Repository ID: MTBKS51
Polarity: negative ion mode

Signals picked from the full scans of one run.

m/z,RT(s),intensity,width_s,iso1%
118.932,995,1.9e1,6,-
1130.848,995,1.2e1,5,-
655.516,996,5.9e1,8,45
985.795,996,4.5e1,10,-
437.339,996,4.3e1,7,-
999.803,996,3.6e1,5,-
997.796,996,2.7e1,12,-
1011.781,996,2.4e1,6,-
953.815,996,2.3e1,8,-
1046.746,996,1.8e1,4,-
1145.909,996,1.0e1,5,-
1051.788,996,2.8e1,8,-
1021.736,996,1.9e1,4,-
926.247,996,1.6e1,6,-
1122.863,997,5.8e1,4,-
1092.851,997,4.6e1,6,-
1109.824,997,2.4e1,7,-
1136.879,997,7.5e1,11,-
1195.890,998,4.6e1,5,-
763.586,998,4.1e1,9,-
1035.796,998,2.6e1,4,-
615.483,998,2.5e1,5,-
1115.853,998,1.7e1,6,-
713.526,998,3.2e1,5,-
549.471,998,2.7e1,3,-
1123.878,998,2.4e1,5,-
1180.855,998,1.8e1,5,-
998.806,998,1.7e1,4,-
655.506,999,5.1e1,4,-
832.640,999,3.4e1,3,-
144.922,999,3.3e1,6,-
713.503,999,3.1e1,6,-
123.908,999,2.0e1,12,-
714.220,999,1.7e1,3,-
199.858,999,4.7e1,10,-
495.333,999,4.4e1,5,-
925.251,999,3.0e1,9,-
1164.862,999,2.4e1,4,-
1012.775,999,1.9e1,3,-
700.514,1000,2.0e1,5,-
1141.875,1000,2.0e1,4,-
1240.903,1000,2.7e1,6,-
1092.866,1001,5.3e1,4,70
1034.777,1001,5.3e1,5,-
466.347,1001,4.6e1,4,-
1065.775,1001,3.4e1,4,-
705.467,1001,3.0e1,5,-
1225.894,1001,2.4e1,3,-
1078.824,1001,2.4e1,2,-
1009.768,1001,1.7e1,5,-
1196.898,1001,5.1e1,4,-
1137.861,1001,4.9e1,9,-
831.626,1001,4.6e1,11,-
873.682,1001,3.1e1,3,-
681.510,1001,2.8e1,3,-
773.542,1001,2.7e1,6,-
741.364,1001,2.6e1,4,-
1162.834,1001,2.4e1,4,-
1005.766,1001,2.3e1,6,-
1175.855,1001,2.2e1,4,-
1160.871,1001,1.6e1,3,-
1161.864,1002,4.2e1,6,-
1131.825,1002,4.0e1,4,-
656.522,1002,2.3e1,4,-
719.573,1002,1.3e1,5,-
1211.905,1002,3.9e1,7,-
1157.848,1002,3.0e1,4,-
1226.890,1002,2.4e1,8,-
759.616,1002,2.3e1,3,-
1083.819,1002,1.4e1,7,-
1132.856,1003,3.8e1,3,-
1151.900,1003,3.3e1,4,-
995.767,1003,2.8e1,5,-
1007.779,1003,2.5e1,5,-
655.512,1003,6.0e1,5,-
670.527,1003,3.5e1,10,-
1177.856,1003,3.0e1,5,-
557.370,1003,2.1e1,4,-
1234.831,1003,2.0e1,3,100
1282.943,1003,1.3e1,5,-
1295.948,1003,1.3e1,4,-
904.697,1004,5.7e1,8,-
1156.853,1004,3.2e1,8,-
1176.868,1004,2.4e1,5,-
1128.819,1004,2.0e1,6,-
1099.811,1004,1.8e1,6,-
981.799,1004,6.1e1,17,-
925.233,1004,4.7e1,3,-
698.509,1004,4.4e1,13,-
871.657,1004,3.3e1,5,-
832.618,1004,3.2e1,4,-
1078.792,1004,2.8e1,4,-
1158.848,1004,2.4e1,4,-
889.712,1005,7.4e1,8,40
485.291,1005,3.5e1,4,-
479.330,1005,3.2e1,3,-
923.695,1005,2.8e1,4,-
1151.844,1005,2.7e1,4,-
102.937,1005,1.8e1,6,-
523.345,1005,1.7e1,4,-
